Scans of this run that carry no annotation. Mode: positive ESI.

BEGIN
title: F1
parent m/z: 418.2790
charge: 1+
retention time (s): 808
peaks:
182.097;87
243.049;87
267.204;258
273.172;161
297.257;137
330.923;91
337.246;96
347.252;330
355.390;154
365.291;445
368.293;123
381.910;127
383.208;999
391.130;107
396.149;116
400.196;685
400.886;722
408.829;285
END

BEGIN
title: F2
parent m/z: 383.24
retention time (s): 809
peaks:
147.096;70
169.055;51
171.194;64
174.906;56
211.127;78
217.223;58
237.254;92
255.197;235
267.120;222
284.083;179
290.982;209
307.216;426
309.979;50
337.170;159
339.422;98
347.195;999
365.147;838
371.991;80
END

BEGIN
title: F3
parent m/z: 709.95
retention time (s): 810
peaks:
301.205;194
361.828;231
398.418;498
481.299;505
484.543;199
494.666;519
515.591;815
521.367;999
553.181;687
559.676;436
568.880;395
570.386;625
678.769;603
679.481;872
690.804;251
692.206;457
692.786;382
701.226;483
END

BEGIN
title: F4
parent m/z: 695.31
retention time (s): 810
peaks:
298.295;96
300.271;147
303.038;142
316.336;543
317.222;982
317.967;113
376.278;773
377.151;999
380.925;83
492.822;81
501.201;56
507.213;141
511.233;78
522.991;60
544.765;177
585.173;308
677.296;312
678.187;230
END

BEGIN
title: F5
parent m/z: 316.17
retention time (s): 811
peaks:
172.033;65
211.764;60
216.048;71
221.205;105
224.155;78
235.241;144
239.140;343
242.216;241
244.116;78
253.166;73
263.179;209
271.258;167
274.883;61
280.965;183
292.803;115
293.728;76
298.022;273
298.844;999
END

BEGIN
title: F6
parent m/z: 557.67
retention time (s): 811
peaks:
307.174;145
309.092;178
341.032;166
355.258;211
377.342;195
389.024;303
409.182;411
475.918;264
483.750;533
496.117;148
514.297;231
522.384;207
539.065;276
539.751;633
540.286;330
541.101;156
547.947;377
549.200;999
END

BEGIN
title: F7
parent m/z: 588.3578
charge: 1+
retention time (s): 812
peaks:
201.168;182
245.079;46
289.263;115
290.259;63
333.282;87
377.156;93
420.930;49
422.435;36
465.140;32
466.154;73
553.240;524
554.245;999
571.149;724
572.057;805
END

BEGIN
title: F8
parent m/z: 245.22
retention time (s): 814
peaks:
125.047;38
139.019;77
167.053;68
175.205;35
185.059;121
187.053;234
188.897;45
191.152;43
199.205;48
200.081;999
203.202;34
203.957;74
212.197;32
212.838;39
217.014;109
224.021;115
227.066;443
228.014;45
END

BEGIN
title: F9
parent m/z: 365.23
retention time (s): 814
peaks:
163.081;44
175.054;43
185.092;34
197.169;30
213.172;32
215.170;139
227.177;41
237.080;57
255.105;83
273.157;189
291.052;73
329.219;78
347.182;999
END

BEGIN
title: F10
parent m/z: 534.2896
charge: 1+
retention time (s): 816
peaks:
208.975;108
213.166;111
227.066;280
287.186;158
319.187;434
337.159;767
353.255;149
388.844;179
414.848;363
436.505;105
463.259;221
480.672;432
481.254;999
498.065;474
499.265;934
516.367;779
524.719;518
525.281;277
END

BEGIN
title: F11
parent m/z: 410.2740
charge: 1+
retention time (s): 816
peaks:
215.101;223
347.157;999
365.109;753
END

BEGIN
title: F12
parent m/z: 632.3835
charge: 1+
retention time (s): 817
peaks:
289.141;81
303.336;62
347.273;46
391.235;75
435.121;85
516.808;55
523.154;364
551.080;40
579.049;105
588.356;53
597.188;999
614.065;59
614.590;31
615.281;78
END

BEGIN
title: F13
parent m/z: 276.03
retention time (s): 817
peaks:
132.944;35
150.085;55
193.025;111
197.874;38
205.146;45
215.260;204
216.126;112
217.044;88
229.189;93
233.164;74
234.256;124
234.890;999
252.946;41
255.020;61
257.034;349
258.176;211
259.258;39
263.869;84
END

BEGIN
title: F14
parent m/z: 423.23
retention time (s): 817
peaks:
212.194;163
239.036;345
249.309;57
251.057;114
261.282;53
303.153;83
325.262;706
349.257;550
353.171;858
354.057;173
368.815;81
376.689;178
377.223;112
387.092;137
388.207;80
391.210;72
395.326;87
405.196;999
END

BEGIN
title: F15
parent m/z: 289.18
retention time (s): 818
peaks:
145.120;41
159.098;77
171.004;80
173.084;114
187.222;49
201.147;53
211.153;253
213.107;98
215.151;70
227.201;43
229.133;708
231.098;35
233.121;719
243.006;36
247.112;132
247.992;50
253.185;64
271.121;999
END

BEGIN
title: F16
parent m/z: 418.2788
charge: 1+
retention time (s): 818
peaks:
200.157;71
205.134;56
217.068;104
242.991;111
248.903;100
271.094;62
283.971;76
299.134;132
321.060;84
327.245;77
343.305;99
365.119;69
365.956;248
372.956;148
381.406;71
384.150;160
401.218;999
402.101;223
END

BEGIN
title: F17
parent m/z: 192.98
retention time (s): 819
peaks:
119.012;63
119.939;68
146.104;63
146.955;47
151.862;999
164.057;505
165.015;122
175.018;67
END

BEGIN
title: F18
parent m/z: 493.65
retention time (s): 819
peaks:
291.147;73
302.979;112
311.178;84
339.710;60
343.090;59
356.820;77
364.397;56
388.402;104
404.005;65
447.475;96
452.486;82
471.776;114
473.419;52
475.001;269
475.538;55
476.255;111
482.377;999
483.412;59
END

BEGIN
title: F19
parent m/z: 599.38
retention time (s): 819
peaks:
309.341;158
327.317;303
339.920;163
360.156;178
399.233;183
434.113;170
470.935;460
516.137;196
519.392;184
537.393;521
553.513;257
560.131;490
565.067;160
577.998;211
580.892;761
581.450;444
581.984;999
590.399;320
END

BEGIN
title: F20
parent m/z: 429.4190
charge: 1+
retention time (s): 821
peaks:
140.045;726
141.078;135
290.236;999
291.296;370
412.281;52
413.097;40
END

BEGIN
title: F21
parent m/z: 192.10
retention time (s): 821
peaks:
118.944;100
119.972;129
145.962;111
148.064;67
149.967;89
150.863;199
164.037;999
171.008;264
174.000;31
179.810;65
END

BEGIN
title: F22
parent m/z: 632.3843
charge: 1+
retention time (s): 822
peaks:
201.013;186
202.103;60
243.253;36
289.170;58
378.242;44
421.290;66
422.295;177
466.225;36
502.375;39
509.998;107
597.094;206
597.689;142
598.211;999
615.228;324
616.142;695
END

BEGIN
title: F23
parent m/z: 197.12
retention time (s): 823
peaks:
106.916;43
133.081;45
135.012;582
151.137;31
161.006;130
176.077;42
179.005;999
END

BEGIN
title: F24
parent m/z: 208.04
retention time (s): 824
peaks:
121.006;54
125.978;56
141.009;53
145.110;44
148.954;275
152.005;73
162.000;44
166.018;316
166.987;999
178.034;53
179.070;66
180.162;68
184.976;203
187.014;473
189.053;60
190.071;192
191.989;88
199.076;70
END

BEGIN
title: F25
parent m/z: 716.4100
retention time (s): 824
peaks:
289.326;46
331.310;42
575.539;45
593.562;50
637.160;49
681.204;999
698.254;363
699.257;697
END

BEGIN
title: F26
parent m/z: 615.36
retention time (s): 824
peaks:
201.198;38
289.106;40
326.845;67
421.288;190
463.751;56
465.249;292
479.010;62
509.162;107
539.494;95
569.987;39
578.650;58
579.518;106
580.076;50
583.555;85
593.325;54
597.223;999
597.774;77
606.416;38
END

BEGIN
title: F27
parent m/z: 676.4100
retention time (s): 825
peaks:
214.834;46
259.169;45
264.219;38
271.311;130
289.052;45
303.156;89
375.899;35
391.266;43
434.811;49
437.091;42
514.450;57
523.169;87
556.217;51
567.254;504
623.103;118
641.199;999
658.299;78
659.240;76
END

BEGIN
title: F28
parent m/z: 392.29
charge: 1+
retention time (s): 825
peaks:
148.923;999
149.874;379
167.013;156
167.990;94
261.784;141
278.931;308
280.021;453
339.196;33
374.269;141
375.237;48
383.149;68
END

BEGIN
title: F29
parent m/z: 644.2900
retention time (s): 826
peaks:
220.925;412
238.236;411
249.140;340
253.923;287
273.776;433
379.057;241
450.730;420
515.716;383
542.357;459
572.841;255
600.844;375
604.901;262
608.726;352
626.184;593
627.298;292
634.656;999
635.446;958
636.052;352
END

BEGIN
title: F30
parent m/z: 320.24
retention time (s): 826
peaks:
155.058;265
172.912;999
184.070;34
185.908;48
209.911;34
233.103;40
256.947;61
260.116;58
267.147;380
274.806;66
279.223;44
284.881;545
296.707;82
302.134;274
303.002;90
END

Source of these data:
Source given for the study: sea water
Mass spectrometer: TSQ Vantage (Thermo Scientific)
Setting: coastal bay, surface water
Material: surface seawater
Method: reverse phase LC, TSQ Vantage SRM, ESI
Study: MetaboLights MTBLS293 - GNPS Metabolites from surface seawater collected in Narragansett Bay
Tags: sea water
